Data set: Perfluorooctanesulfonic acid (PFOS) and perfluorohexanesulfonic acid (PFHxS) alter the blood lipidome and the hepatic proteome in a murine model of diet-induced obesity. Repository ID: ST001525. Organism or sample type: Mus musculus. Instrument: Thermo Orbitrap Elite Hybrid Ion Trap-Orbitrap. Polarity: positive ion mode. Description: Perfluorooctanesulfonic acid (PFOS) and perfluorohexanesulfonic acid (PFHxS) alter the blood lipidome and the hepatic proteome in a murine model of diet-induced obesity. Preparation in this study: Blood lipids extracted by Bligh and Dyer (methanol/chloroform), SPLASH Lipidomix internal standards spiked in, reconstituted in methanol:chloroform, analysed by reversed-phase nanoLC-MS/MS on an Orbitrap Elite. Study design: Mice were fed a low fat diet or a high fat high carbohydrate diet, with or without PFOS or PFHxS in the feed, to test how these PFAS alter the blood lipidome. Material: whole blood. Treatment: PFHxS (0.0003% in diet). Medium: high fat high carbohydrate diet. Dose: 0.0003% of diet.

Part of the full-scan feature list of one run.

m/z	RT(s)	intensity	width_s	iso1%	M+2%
354.806	2410	1.9e3	59	-	-
707.453	2410	1.4e3	10	-	-
402.358	2410	6.6e2	22	-	-
496.201	2410	6.5e2	13	-	-
355.550	2412	1.2e3	19	-	-
355.423	2412	8.9e2	15	-	-
385.293	2412	8.1e2	21	-	-
410.114	2413	1.3e3	63	-	-
354.633	2413	1.3e3	19	-	-
663.427	2413	1.0e3	10	-	-
355.527	2413	9.3e2	26	-	-
784.584	2417	3.6e3	30	-	-
619.401	2417	1.7e3	12	-	-
640.071	2417	1.2e3	195	-	-
407.201	2417	1.1e3	9	-	-
411.111	2417	1.1e3	43	-	-
859.203	2417	1.0e3	114	-	-
427.074	2417	8.8e2	85	-	-
591.120	2417	8.6e2	35	-	-
473.023	2417	7.1e2	16	-	-
369.124	2419	6.6e3	12	20	-
708.168	2419	4.4e3	207	-	-
449.096	2419	1.2e3	143	-	-
575.375	2419	1.1e3	12	-	-
771.485	2419	9.8e2	18	-	-
355.466	2419	9.8e2	12	-	-
517.049	2419	8.7e2	45	-	-
469.137	2419	8.3e2	28	-	-
409.115	2422	7.2e3	61	-	-
471.096	2422	4.0e3	49	-	-
367.245	2422	1.3e3	42	-	-
705.477	2422	1.2e3	11	-	-
531.349	2422	1.1e3	16	-	-
607.134	2422	1.0e3	85	-	-
473.094	2422	8.0e2	43	-	-
413.267	2422	7.3e2	13	-	-
521.117	2425	8.1e3	14	46	26
727.459	2425	1.6e3	21	-	-
626.037	2425	1.1e3	115	-	-
443.298	2425	1.1e3	12	-	-
